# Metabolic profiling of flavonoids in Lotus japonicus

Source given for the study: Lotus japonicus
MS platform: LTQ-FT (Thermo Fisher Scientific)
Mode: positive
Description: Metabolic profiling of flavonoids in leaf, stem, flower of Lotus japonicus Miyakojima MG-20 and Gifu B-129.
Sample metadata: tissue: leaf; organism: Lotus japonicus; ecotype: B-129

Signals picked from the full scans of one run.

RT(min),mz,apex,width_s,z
19.95,400.6506,6.7e4,28,2
20.14,1124.6406,7.2e4,258,-
20.14,249.2060,5.3e4,30,-
20.24,376.0383,1.0e5,68,-
20.24,266.2326,4.0e4,51,-
20.43,249.2061,5.5e4,101,1
20.62,271.1880,3.5e4,50,-
21.21,277.1394,3.4e4,47,-
21.26,266.2326,4.9e4,71,-
21.26,271.1880,3.2e4,59,1
21.32,715.1680,5.4e4,22,-
21.39,714.9675,5.4e4,18,-
21.39,715.3687,4.2e4,16,-
21.78,277.1394,4.4e4,20,-
21.98,1146.7544,4.6e4,160,1
22.05,266.2325,4.9e4,25,-
22.05,1120.7301,3.3e4,168,-
22.30,249.2060,5.0e4,34,-
22.30,271.1879,3.5e4,22,-
22.30,277.1394,3.2e4,33,-
22.41,266.2325,4.1e4,16,-
22.62,249.2060,5.4e4,30,-
22.62,277.1395,3.6e4,60,-
22.62,271.1881,3.3e4,22,-
22.78,411.6619,1.3e5,13,2
22.78,541.2160,7.7e4,29,2
22.78,282.0948,5.2e4,32,-
22.78,304.6408,3.3e4,64,2
22.82,542.2237,5.7e5,24,2
22.82,542.2136,7.8e4,19,2
22.82,271.1117,4.2e4,19,-
22.88,284.1105,4.8e5,19,1
22.88,279.1551,2.6e5,19,1
22.88,523.2503,2.4e5,15,1
22.88,545.2322,2.2e5,19,1
22.88,672.7846,2.1e5,19,2
22.88,411.6628,1.7e5,17,2
22.88,300.0845,9.4e4,17,-
22.88,534.2349,8.4e4,19,2
22.88,325.1372,5.9e4,19,-
22.88,271.1123,4.5e4,21,-
22.88,419.6489,4.2e4,21,-
22.88,523.2409,3.7e4,13,-
22.88,545.2218,3.7e4,21,-
22.88,424.1816,3.5e4,13,-
22.94,550.2098,8.9e4,19,2
23.22,474.1735,4.9e4,20,1
23.22,260.1129,3.3e4,38,-
23.29,249.2060,4.7e4,15,-
23.33,266.2326,4.4e4,28,-
23.59,860.3505,3.2e4,21,3
23.72,816.3362,4.5e4,25,3
23.72,271.1880,3.8e4,37,-
23.91,712.5699,1.5e5,20,-
23.91,1185.2752,5.6e4,20,3
23.91,249.2060,5.6e4,73,-
23.91,712.1529,5.5e4,18,-
23.94,593.3083,4.5e5,15,3
23.94,889.7092,4.2e5,18,1
23.94,593.4754,4.2e5,18,-
23.94,593.8095,1.3e5,20,-
23.94,772.3219,7.8e4,15,3
23.94,711.7517,6.5e4,18,-
23.94,636.8283,3.9e4,15,3
23.94,711.5508,3.7e4,20,-
23.94,380.0323,3.5e4,233,-
23.94,712.3527,3.3e4,18,-
23.94,763.9923,3.2e4,18,-
23.94,444.8555,3.1e4,18,-
23.94,296.6543,3.1e4,13,-
23.98,889.4589,4.0e5,15,2
23.98,889.2079,2.1e5,20,1
23.98,593.1413,2.1e5,15,1
23.98,711.9517,7.8e4,18,-
23.98,444.7300,3.3e4,18,-
23.98,932.3078,3.1e4,15,-
24.02,711.9690,7.8e5,18,1
24.02,711.7684,7.5e5,18,1
24.02,712.1695,5.5e5,20,1
24.02,711.5678,3.6e5,20,-
24.02,712.3699,3.3e5,18,-
24.02,355.8847,5.7e4,15,-
24.02,355.9850,5.6e4,15,-
24.02,356.0854,4.0e4,20,-
24.02,636.6605,3.2e4,18,2
24.06,743.6433,3.5e4,16,2
24.06,595.1164,3.5e4,20,-
24.06,594.9159,3.3e4,18,-
24.10,728.3077,4.6e4,27,3
24.10,595.3169,4.6e4,17,-
24.10,271.1879,3.5e4,14,1
24.28,529.1061,1.2e5,15,3
24.32,634.9267,4.2e5,19,1
24.32,635.1273,3.7e5,19,-
24.32,793.4066,3.1e5,19,2
24.32,634.7262,2.3e5,19,1
24.32,793.1558,2.1e5,15,2
24.32,529.2734,1.7e5,15,3
24.32,635.5283,1.1e5,19,-
24.32,271.1880,4.1e4,37,-
24.32,1057.2053,3.4e4,13,3
24.32,317.4640,3.2e4,19,-
24.36,635.3278,2.2e5,19,-
24.44,773.2143,1.0e5,15,1
24.44,795.1962,4.1e4,17,1
24.44,380.0323,3.5e4,41,-
24.61,266.2326,4.9e4,113,-
24.68,1146.7546,3.8e4,261,1
25.12,575.2680,4.9e4,16,-
25.46,266.2325,4.5e4,14,-
25.95,266.2326,5.2e4,30,1
25.95,871.2628,3.3e4,15,1
26.29,266.2325,4.7e4,19,-
26.40,380.0324,3.5e4,176,-
26.46,376.0383,1.1e5,377,-
26.46,389.2172,6.8e4,59,1
26.59,858.2674,7.8e4,16,1
26.59,271.1880,4.2e4,23,-
26.65,476.1766,6.8e4,15,-
26.73,266.2326,5.5e4,86,1
26.98,1119.7271,1.0e5,977,1
26.98,249.2060,5.9e4,183,-
26.98,439.1578,3.5e4,15,-
27.15,741.2244,1.5e5,14,1
27.15,763.2063,5.3e4,14,1
27.15,271.1880,4.6e4,30,-
27.41,376.0383,1.1e5,60,-
27.41,433.1344,1.1e5,14,-
27.41,455.1163,4.1e4,14,-
27.41,420.2231,3.5e4,15,-
27.52,597.1819,7.1e4,18,1
27.77,773.2147,7.7e4,18,1
27.77,919.2729,6.5e4,14,1
27.83,476.1766,7.3e4,20,1
28.35,266.2326,5.5e4,44,-
28.40,1134.6837,3.0e5,27,-
28.40,1134.1826,1.3e5,34,1
28.45,1296.6377,3.0e5,31,1
28.45,1296.9241,2.0e5,31,-
28.45,376.0383,1.1e5,26,-
28.45,1296.0649,1.0e5,34,1
28.45,271.1881,4.9e4,83,1
28.45,1134.6416,3.7e4,31,-
28.49,1296.4946,3.0e5,25,1
28.49,1296.7807,2.4e5,29,-
28.49,1296.2085,1.8e5,31,1
28.49,1295.9225,5.6e4,27,-
28.49,1134.5163,4.1e4,27,-
28.53,1134.5582,3.0e5,30,1
28.53,1134.4329,2.8e5,34,2
28.53,1296.3515,2.6e5,27,1
28.53,1134.3078,2.1e5,37,2
28.53,943.2833,1.9e5,15,1
28.53,1135.0591,1.4e5,34,-
28.53,1008.3859,9.2e4,30,3
28.53,1008.2742,7.7e4,30,3
28.53,249.2061,6.5e4,89,-
28.53,786.3330,4.4e4,15,1
28.53,1296.4361,3.3e4,26,-
28.57,1008.4972,1.1e5,34,3
28.57,422.1958,1.0e5,13,1
28.61,1134.0573,5.4e4,30,-
28.61,611.1611,5.1e4,13,1
28.61,1008.1623,3.3e4,20,1
28.65,867.2173,1.5e5,23,1
28.70,1330.9329,8.4e4,16,-
28.70,1164.4419,7.5e4,11,2
28.70,1331.0761,7.1e4,23,-
28.70,1165.0679,4.7e4,18,-
28.70,984.5452,3.2e4,13,-
28.74,856.2877,3.7e5,13,1
28.74,376.0383,1.5e5,37,-
28.74,759.1450,1.2e5,13,1
28.74,1164.6913,8.0e4,16,-
28.74,380.0760,7.9e4,15,-
28.74,1164.5671,7.2e4,16,-
28.74,420.1802,6.7e4,68,1
28.74,1330.5030,6.6e4,16,1
28.74,1135.3092,6.3e4,11,-
28.74,1331.2185,6.2e4,18,-
28.74,500.1079,5.7e4,11,2
28.74,1330.6469,5.4e4,23,-
28.74,1164.3161,5.2e4,23,2
28.74,1331.3617,4.7e4,18,-
28.74,505.0926,3.9e4,18,-
28.74,241.0707,3.2e4,18,-
28.74,304.6410,3.2e4,47,2
28.79,1330.7895,9.0e4,16,-
28.79,380.0324,5.4e4,310,1
28.83,638.1504,9.8e4,13,2
28.83,266.2326,4.9e4,10,-
28.87,779.2013,7.7e5,36,1
28.87,845.2354,5.5e5,15,1
28.87,389.6011,6.6e4,36,2
28.87,795.1754,5.6e4,33,1
28.87,422.6182,4.7e4,15,2
28.87,1164.1908,4.2e4,20,-
28.87,1365.2284,3.4e4,18,-
28.91,786.3333,3.6e4,12,-
28.91,433.1069,3.4e4,20,-
